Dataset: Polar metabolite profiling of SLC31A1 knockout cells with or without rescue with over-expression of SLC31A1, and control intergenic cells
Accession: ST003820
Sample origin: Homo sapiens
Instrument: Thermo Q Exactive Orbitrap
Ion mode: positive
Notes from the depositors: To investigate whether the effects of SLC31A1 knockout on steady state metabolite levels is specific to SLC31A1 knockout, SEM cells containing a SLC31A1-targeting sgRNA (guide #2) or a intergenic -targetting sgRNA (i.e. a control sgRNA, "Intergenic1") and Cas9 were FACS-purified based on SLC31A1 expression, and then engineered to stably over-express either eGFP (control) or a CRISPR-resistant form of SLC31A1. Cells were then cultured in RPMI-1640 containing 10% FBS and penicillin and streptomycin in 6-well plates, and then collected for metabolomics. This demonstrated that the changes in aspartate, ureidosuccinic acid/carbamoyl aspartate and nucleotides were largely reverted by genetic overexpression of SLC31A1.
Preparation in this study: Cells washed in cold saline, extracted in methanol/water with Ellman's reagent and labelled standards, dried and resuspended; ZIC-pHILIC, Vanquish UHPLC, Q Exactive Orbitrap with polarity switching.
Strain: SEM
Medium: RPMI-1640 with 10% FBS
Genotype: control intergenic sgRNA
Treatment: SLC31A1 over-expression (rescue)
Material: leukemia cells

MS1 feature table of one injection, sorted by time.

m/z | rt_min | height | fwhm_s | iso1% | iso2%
84.056 | 3.67 | 1.6e6 | 22 | - | -
208.119 | 3.67 | 1.6e6 | 48 | - | -
157.072 | 3.67 | 1.5e6 | 19 | - | -
146.092 | 3.67 | 1.5e6 | 14 | - | -
206.104 | 3.67 | 1.4e6 | 22 | - | -
182.093 | 3.67 | 1.4e6 | 17 | - | -
168.077 | 3.67 | 1.4e6 | 8 | - | -
139.087 | 3.67 | 1.4e6 | 9 | - | -
199.119 | 3.67 | 1.3e6 | 21 | - | -
211.119 | 3.67 | 1.3e6 | 14 | - | -
224.114 | 3.67 | 1.3e6 | 16 | - | -
171.088 | 3.67 | 1.2e6 | 14 | - | -
223.119 | 3.67 | 1.2e6 | 8 | - | -
75.055 | 3.67 | 1.2e6 | 8 | - | -
195.125 | 3.67 | 1.2e6 | 17 | - | -
124.051 | 3.67 | 1.2e6 | 16 | - | -
207.124 | 3.67 | 1.1e6 | 21 | - | -
130.061 | 3.67 | 1.1e6 | 8 | - | -
236.114 | 3.67 | 1.1e6 | 9 | - | -
172.109 | 3.67 | 1.1e6 | 14 | - | -
205.109 | 3.67 | 1.0e6 | 9 | - | -
212.114 | 3.67 | 9.9e5 | 14 | - | -
174.087 | 3.67 | 9.8e5 | 13 | - | -
182.104 | 3.67 | 9.7e5 | 8 | - | -
186.087 | 3.67 | 9.6e5 | 17 | - | -
232.119 | 3.67 | 9.5e5 | 25 | - | -
218.104 | 3.67 | 9.4e5 | 27 | - | -
210.099 | 3.67 | 9.2e5 | 16 | - | -
103.050 | 3.67 | 9.0e5 | 8 | - | -
100.051 | 3.67 | 9.0e5 | 30 | - | -
178.098 | 3.67 | 9.0e5 | 13 | - | -
173.103 | 3.67 | 8.8e5 | 9 | - | -
180.113 | 3.67 | 8.7e5 | 16 | - | -
154.061 | 3.67 | 8.6e5 | 9 | - | -
222.099 | 3.67 | 8.6e5 | 24 | - | -
238.130 | 3.67 | 8.5e5 | 17 | - | -
222.135 | 3.67 | 8.5e5 | 22 | - | -
250.130 | 3.67 | 8.5e5 | 22 | - | -
200.103 | 3.67 | 8.1e5 | 24 | - | -
181.072 | 3.67 | 8.1e5 | 17 | - | -
240.109 | 3.67 | 8.0e5 | 14 | - | -
233.115 | 3.67 | 7.9e5 | 17 | - | -
252.109 | 3.67 | 7.8e5 | 22 | - | -
263.125 | 3.67 | 7.8e5 | 17 | - | -
192.088 | 3.67 | 7.7e5 | 19 | - | -
99.067 | 3.67 | 7.7e5 | 9 | - | -
266.125 | 3.67 | 7.6e5 | 9 | - | -
113.082 | 3.67 | 7.6e5 | 21 | - | -
229.105 | 3.67 | 7.6e5 | 32 | - | -
115.050 | 3.67 | 7.5e5 | 11 | - | -
259.130 | 3.67 | 7.5e5 | 19 | - | -
188.103 | 3.67 | 7.5e5 | 16 | - | -
159.076 | 3.67 | 7.3e5 | 16 | - | -
147.077 | 3.67 | 7.3e5 | 14 | - | -
215.103 | 3.67 | 7.3e5 | 55 | - | -
226.130 | 3.67 | 7.2e5 | 22 | - | -
248.114 | 3.67 | 7.2e5 | 16 | - | -
247.130 | 3.67 | 7.2e5 | 19 | - | -
239.114 | 3.67 | 7.2e5 | 17 | - | -
173.092 | 3.67 | 7.2e5 | 8 | - | -
227.114 | 3.67 | 7.1e5 | 19 | - | -
115.123 | 3.67 | 7.0e5 | 19 | - | -
160.072 | 3.67 | 7.0e5 | 13 | - | -
180.077 | 3.67 | 6.9e5 | 19 | - | -
177.077 | 3.67 | 6.9e5 | 16 | - | -
225.098 | 3.67 | 6.8e5 | 22 | - | -
249.146 | 3.67 | 6.8e5 | 21 | - | -
221.103 | 3.67 | 6.7e5 | 22 | - | -
235.119 | 3.67 | 6.6e5 | 13 | - | -
215.114 | 3.67 | 6.6e5 | 14 | - | -
234.099 | 3.67 | 6.4e5 | 27 | - | -
198.099 | 3.67 | 6.4e5 | 25 | - | -
221.115 | 3.67 | 6.2e5 | 25 | - | -
207.088 | 3.67 | 6.2e5 | 21 | - | -
275.125 | 3.67 | 6.2e5 | 13 | - | -
182.129 | 3.67 | 6.2e5 | 22 | - | -
187.119 | 3.67 | 6.1e5 | 14 | - | -
251.125 | 3.67 | 6.1e5 | 13 | - | -
194.092 | 3.67 | 5.9e5 | 22 | - | -
201.098 | 3.67 | 5.9e5 | 17 | - | -
211.083 | 3.67 | 5.8e5 | 19 | - | -
127.062 | 3.67 | 5.7e5 | 11 | - | -
249.110 | 3.67 | 5.6e5 | 17 | - | -
277.141 | 3.67 | 5.5e5 | 14 | - | -
153.066 | 3.67 | 5.2e5 | 29 | - | -
186.099 | 3.67 | 5.2e5 | 13 | - | -
133.061 | 3.67 | 5.2e5 | 19 | - | -
168.066 | 3.67 | 5.0e5 | 13 | - | -
261.146 | 3.67 | 4.9e5 | 21 | - | -
204.088 | 3.67 | 4.9e5 | 17 | - | -
208.108 | 3.67 | 4.8e5 | 17 | - | -
219.099 | 3.67 | 4.8e5 | 11 | - | -
187.083 | 3.67 | 4.8e5 | 13 | - | -
279.120 | 3.67 | 4.7e5 | 13 | - | -
265.141 | 3.67 | 4.6e5 | 22 | - | -
229.093 | 3.67 | 4.6e5 | 9 | - | -
213.135 | 3.67 | 4.5e5 | 13 | - | -
214.119 | 3.67 | 4.4e5 | 19 | - | -
114.055 | 3.67 | 4.4e5 | 70 | - | -
151.062 | 3.67 | 4.4e5 | 55 | - | -
